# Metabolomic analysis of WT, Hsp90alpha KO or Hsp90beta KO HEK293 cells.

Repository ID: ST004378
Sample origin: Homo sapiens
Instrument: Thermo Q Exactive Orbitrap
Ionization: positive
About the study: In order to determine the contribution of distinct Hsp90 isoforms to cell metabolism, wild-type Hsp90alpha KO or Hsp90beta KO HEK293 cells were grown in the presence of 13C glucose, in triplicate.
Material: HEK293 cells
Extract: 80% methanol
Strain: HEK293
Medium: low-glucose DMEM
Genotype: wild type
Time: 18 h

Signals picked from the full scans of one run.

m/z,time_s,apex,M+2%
177.043,618,6.4e5,-
342.044,618,5.6e5,-
716.061,618,3.9e5,-
717.060,619,2.7e6,49
83.060,619,2.2e6,-
104.071,619,1.7e6,-
446.053,619,6.7e5,-
133.060,619,4.7e5,-
448.050,619,4.2e5,-
553.058,619,3.8e5,-
290.123,624,1.3e6,-
178.071,625,5.2e5,-
365.105,626,3.6e6,3
117.066,626,1.5e6,-
148.004,626,1.4e6,-
418.155,626,6.5e5,-
170.058,628,2.8e7,1
76.039,628,2.7e7,-
201.054,628,1.1e6,-
133.061,629,1.3e7,4
324.149,629,2.0e6,-
169.058,629,1.2e6,9
155.043,629,1.0e6,-
147.071,629,8.8e5,-
117.066,630,2.9e6,4
78.046,630,1.5e6,-
318.129,630,8.5e5,-
192.039,630,3.8e5,-
316.126,631,4.8e5,-
227.114,632,1.4e6,-
789.130,632,5.2e5,-
332.561,634,1.3e6,-
132.102,634,9.8e5,-
248.035,634,8.3e5,-
136.062,634,5.0e5,-
76.039,635,3.2e7,-
664.116,635,1.2e7,11
106.050,635,5.0e6,-
669.132,635,1.6e6,15
73.789,635,5.1e5,-
323.145,636,6.6e5,-
258.128,637,1.5e6,-
216.063,637,1.2e6,-
84.044,637,9.3e5,-
123.055,637,9.0e5,-
212.095,638,3.2e6,5
83.060,638,2.3e6,-
686.098,638,9.3e5,14
252.107,638,8.1e5,-
315.149,639,3.4e7,2
314.146,639,1.9e6,-
88.039,639,7.0e5,-
309.129,641,1.6e7,3
163.133,641,1.7e6,-
117.066,641,1.4e6,-
297.139,641,7.4e5,-
231.064,641,5.0e5,-
291.118,641,3.9e5,-
106.050,642,2.5e7,1
337.131,642,2.5e6,-
109.060,642,2.0e6,-
186.107,642,4.0e5,-
331.111,643,1.7e6,-
399.144,643,4.2e5,-
150.014,643,3.8e5,-
176.103,644,1.1e7,1
159.076,644,3.0e6,-
90.055,644,1.7e6,-
289.048,644,6.0e5,-
130.159,645,3.1e6,-
278.100,645,2.2e6,-
272.079,645,9.9e5,-
198.085,645,7.2e5,-
300.082,645,6.0e5,-
244.112,647,7.4e6,3
238.092,647,3.3e6,-
266.094,647,2.2e6,-
226.101,647,1.2e6,-
260.074,647,9.0e5,-
220.082,647,6.0e5,-
243.109,647,4.3e5,-
206.055,648,3.2e6,-
186.077,648,2.8e6,-
262.050,648,2.7e6,-
449.160,648,3.8e5,-
389.121,650,1.5e6,-
353.123,650,1.2e6,-
98.983,650,5.0e5,-
534.146,650,4.5e5,-
531.136,651,5.0e6,9
536.153,651,1.2e6,-
427.106,651,8.1e5,-
83.060,653,2.8e6,-
395.161,653,5.3e5,-
351.080,653,4.2e5,-
348.070,654,4.4e6,9
184.062,654,1.9e6,-
367.163,654,1.5e6,-
184.087,654,1.2e6,-
353.087,654,1.1e6,-
